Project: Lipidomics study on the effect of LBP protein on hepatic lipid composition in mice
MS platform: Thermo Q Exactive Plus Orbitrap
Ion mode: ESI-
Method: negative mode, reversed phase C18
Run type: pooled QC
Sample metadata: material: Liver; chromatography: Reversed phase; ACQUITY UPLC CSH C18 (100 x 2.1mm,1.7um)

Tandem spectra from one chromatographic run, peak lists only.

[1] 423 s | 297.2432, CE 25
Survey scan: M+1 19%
> Mz 251.2369, ab 30
> Mz 297.2432, ab 999

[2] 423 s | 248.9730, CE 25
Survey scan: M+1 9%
> Mz 112.9845, ab 24
> Mz 154.9731, ab 8
> Mz 248.9730, ab 999

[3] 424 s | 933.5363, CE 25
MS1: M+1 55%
> Mz 78.9578, ab 157
> Mz 97.8688, ab 148
> Mz 144.0596, ab 134
> Mz 144.8987, ab 139
> Mz 152.9946, ab 231
> Mz 167.1065, ab 209
> Mz 207.1379, ab 227
> Mz 230.2101, ab 245
> Mz 235.1342, ab 223
> Mz 241.0112, ab 999
> Mz 251.1281, ab 192
> Mz 283.2632, ab 542
> Mz 297.0367, ab 384
> Mz 368.1976, ab 135
> Mz 371.0743, ab 162
> Mz 419.2566, ab 361
> Mz 581.3070, ab 277
> Mz 723.9000, ab 161
> Mz 747.4143, ab 297
> Mz 793.4135, ab 276
> Mz 817.4495, ab 551
> Mz 833.4491, ab 517

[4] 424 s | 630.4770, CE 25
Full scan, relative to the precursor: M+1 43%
> Mz 110.9448, ab 31
> Mz 113.9495, ab 35
> Mz 301.2114, ab 53
> Mz 301.2445, ab 51
> Mz 349.9353, ab 33
> Mz 364.2527, ab 897
> Mz 422.0079, ab 37
> Mz 561.1069, ab 34
> Mz 630.4768, ab 999

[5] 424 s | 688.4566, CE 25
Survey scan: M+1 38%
> Mz 168.0415, ab 45
> Mz 193.1227, ab 150
> Mz 225.1493, ab 999
> Mz 255.2328, ab 537
> Mz 301.2306, ab 121
> Mz 480.3128, ab 90
> Mz 628.4627, ab 71
> Mz 630.8921, ab 53

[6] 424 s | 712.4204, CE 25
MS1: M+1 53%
> Mz 144.9010, ab 160
> Mz 189.1639, ab 164
> Mz 233.1544, ab 360
> Mz 255.2321, ab 528
> Mz 277.1443, ab 543
> Mz 277.2172, ab 178
> Mz 301.2347, ab 189
> Mz 694.4009, ab 221
> Mz 712.4144, ab 999

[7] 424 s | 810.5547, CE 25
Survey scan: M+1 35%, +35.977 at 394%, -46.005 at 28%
> Mz 78.9583, ab 68
> Mz 96.9684, ab 53
> Mz 139.1830, ab 43
> Mz 233.8832, ab 60
> Mz 241.0122, ab 64
> Mz 255.2322, ab 159
> Mz 259.0222, ab 58
> Mz 301.2187, ab 49
> Mz 346.1861, ab 56
> Mz 387.2533, ab 53
> Mz 648.5023, ab 243
> Mz 750.5214, ab 48
> Mz 810.5515, ab 999

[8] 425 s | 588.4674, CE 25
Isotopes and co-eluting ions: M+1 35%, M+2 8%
> Mz 147.1123, ab 11
> Mz 301.2308, ab 6
> Mz 303.2330, ab 10
> Mz 588.4667, ab 999

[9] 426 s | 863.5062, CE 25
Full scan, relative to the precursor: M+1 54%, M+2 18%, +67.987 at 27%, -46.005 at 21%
> Mz 151.0450, ab 30
> Mz 169.9805, ab 31
> Mz 259.2423, ab 54
> Mz 281.2484, ab 966
> Mz 301.2234, ab 111
> Mz 303.2324, ab 833
> Mz 327.2354, ab 31
> Mz 460.4544, ab 30
> Mz 795.5182, ab 999

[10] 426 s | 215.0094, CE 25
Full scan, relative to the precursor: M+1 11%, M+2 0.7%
> Mz 215.0093, ab 999
> Mz 215.0586, ab 9
> Mz 215.1280, ab 9

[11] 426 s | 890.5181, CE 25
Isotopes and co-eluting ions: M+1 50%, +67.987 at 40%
> Mz 112.9846, ab 999
> Mz 144.9068, ab 34
> Mz 226.9127, ab 67
> Mz 226.9368, ab 69
> Mz 279.2328, ab 72
> Mz 301.2180, ab 56
> Mz 313.3541, ab 34
> Mz 331.2623, ab 65
> Mz 332.2678, ab 69
> Mz 822.5353, ab 179

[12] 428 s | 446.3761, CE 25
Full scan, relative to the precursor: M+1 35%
> Mz 90.8642, ab 35
> Mz 125.0583, ab 33
> Mz 301.2036, ab 35
> Mz 301.2360, ab 83
> Mz 446.3762, ab 999
